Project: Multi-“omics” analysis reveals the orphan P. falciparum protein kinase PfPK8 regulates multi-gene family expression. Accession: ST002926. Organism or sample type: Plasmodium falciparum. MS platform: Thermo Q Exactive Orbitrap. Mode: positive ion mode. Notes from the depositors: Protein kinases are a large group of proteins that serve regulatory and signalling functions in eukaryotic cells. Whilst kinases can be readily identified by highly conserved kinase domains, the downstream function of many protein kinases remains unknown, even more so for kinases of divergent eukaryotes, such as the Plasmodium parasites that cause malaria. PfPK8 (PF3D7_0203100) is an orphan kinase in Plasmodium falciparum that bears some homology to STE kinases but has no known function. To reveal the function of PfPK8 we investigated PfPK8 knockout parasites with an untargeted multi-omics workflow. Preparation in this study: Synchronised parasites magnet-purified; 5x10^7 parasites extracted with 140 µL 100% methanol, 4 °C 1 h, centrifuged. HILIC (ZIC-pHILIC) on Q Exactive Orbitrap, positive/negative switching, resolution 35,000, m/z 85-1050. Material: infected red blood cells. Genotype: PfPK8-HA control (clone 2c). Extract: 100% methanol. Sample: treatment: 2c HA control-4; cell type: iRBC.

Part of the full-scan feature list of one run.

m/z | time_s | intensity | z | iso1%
760.405 | 253 | 1.2e6 | - | -
748.582 | 254 | 7.3e6 | 1 | 39
654.212 | 254 | 1.8e6 | - | -
416.215 | 254 | 1.6e6 | - | -
290.196 | 255 | 1.2e6 | - | -
665.975 | 256 | 1.7e6 | - | -
671.090 | 256 | 1.6e6 | - | -
627.699 | 256 | 1.5e6 | - | -
415.211 | 257 | 5.6e6 | - | -
776.613 | 257 | 2.9e6 | - | -
623.396 | 257 | 1.6e6 | - | -
631.846 | 257 | 1.5e6 | - | -
666.088 | 258 | 2.1e6 | - | -
675.871 | 258 | 1.9e6 | - | -
645.407 | 258 | 1.9e6 | - | -
646.408 | 258 | 1.8e6 | - | -
654.113 | 258 | 1.6e6 | - | -
653.913 | 258 | 1.3e6 | - | -
665.864 | 258 | 1.2e6 | - | -
690.768 | 258 | 1.2e6 | - | -
217.143 | 258 | 1.2e6 | - | -
433.241 | 259 | 3.6e6 | - | -
627.598 | 259 | 2.3e6 | - | -
656.416 | 259 | 2.0e6 | - | -
671.723 | 259 | 1.8e6 | - | -
632.201 | 259 | 1.8e6 | - | -
621.951 | 259 | 1.7e6 | - | -
619.093 | 259 | 1.7e6 | - | -
641.207 | 259 | 1.4e6 | - | -
671.529 | 259 | 1.3e6 | 2 | 80
663.019 | 260 | 2.6e6 | - | -
662.919 | 260 | 1.8e6 | - | -
636.404 | 260 | 1.7e6 | - | -
641.006 | 260 | 1.4e6 | - | -
626.842 | 260 | 1.2e6 | - | -
640.806 | 261 | 3.1e6 | - | -
667.221 | 261 | 2.1e6 | - | -
670.757 | 261 | 2.1e6 | - | -
649.710 | 261 | 2.1e6 | - | -
651.522 | 261 | 2.1e6 | - | -
680.875 | 261 | 2.0e6 | - | -
651.746 | 261 | 2.0e6 | - | -
649.811 | 261 | 1.9e6 | - | -
618.992 | 261 | 1.6e6 | - | -
662.819 | 261 | 1.6e6 | - | -
645.209 | 261 | 1.5e6 | - | -
632.104 | 261 | 1.4e6 | - | -
695.326 | 261 | 1.4e6 | - | -
658.416 | 261 | 1.4e6 | - | -
641.630 | 261 | 1.4e6 | - | -
636.304 | 261 | 1.3e6 | 2 | 116
681.097 | 261 | 1.2e6 | - | -
703.574 | 262 | 6.6e6 | - | -
656.190 | 262 | 2.0e6 | 3 | 68
636.503 | 262 | 2.0e6 | - | -
661.307 | 262 | 1.8e6 | - | -
685.542 | 262 | 1.6e6 | - | -
641.407 | 263 | 1.7e6 | - | -
654.013 | 263 | 1.6e6 | - | -
656.304 | 263 | 1.4e6 | - | -
627.797 | 263 | 1.4e6 | - | -
661.083 | 263 | 1.4e6 | 3 | 124
676.321 | 263 | 1.3e6 | - | -
670.979 | 263 | 2.1e6 | - | -
670.868 | 263 | 2.1e6 | - | -
661.195 | 263 | 2.0e6 | - | -
632.000 | 263 | 1.7e6 | - | -
631.899 | 263 | 1.5e6 | 2 | 96
618.893 | 263 | 1.4e6 | - | -
667.421 | 264 | 1.8e6 | - | -
685.654 | 264 | 1.7e6 | - | -
641.105 | 264 | 1.7e6 | - | -
656.080 | 264 | 1.6e6 | - | -
690.436 | 264 | 1.5e6 | - | -
649.510 | 264 | 1.4e6 | - | -
684.932 | 264 | 1.3e6 | 2 | 119
671.201 | 264 | 1.2e6 | - | -
651.190 | 264 | 1.2e6 | - | -
671.824 | 264 | 1.2e6 | - | -
636.701 | 264 | 1.2e6 | - | -
623.295 | 265 | 2.3e6 | - | -
632.099 | 265 | 2.2e6 | - | -
649.911 | 265 | 2.1e6 | - | -
658.615 | 265 | 2.0e6 | - | -
658.514 | 265 | 1.8e6 | - | -
658.716 | 265 | 1.8e6 | - | -
645.509 | 265 | 1.8e6 | - | -
705.112 | 265 | 1.3e6 | - | -
636.739 | 265 | 1.2e6 | - | -
87.624 | 266 | 3.0e6 | - | -
760.437 | 266 | 2.3e6 | - | -
685.766 | 266 | 1.7e6 | - | -
680.430 | 266 | 1.5e6 | - | -
645.107 | 266 | 1.5e6 | - | -
626.952 | 266 | 1.2e6 | - | -
645.309 | 267 | 2.1e6 | - | -
632.305 | 267 | 2.0e6 | - | -
667.522 | 267 | 1.8e6 | - | -
676.223 | 267 | 1.7e6 | - | -
648.501 | 267 | 1.7e6 | - | -
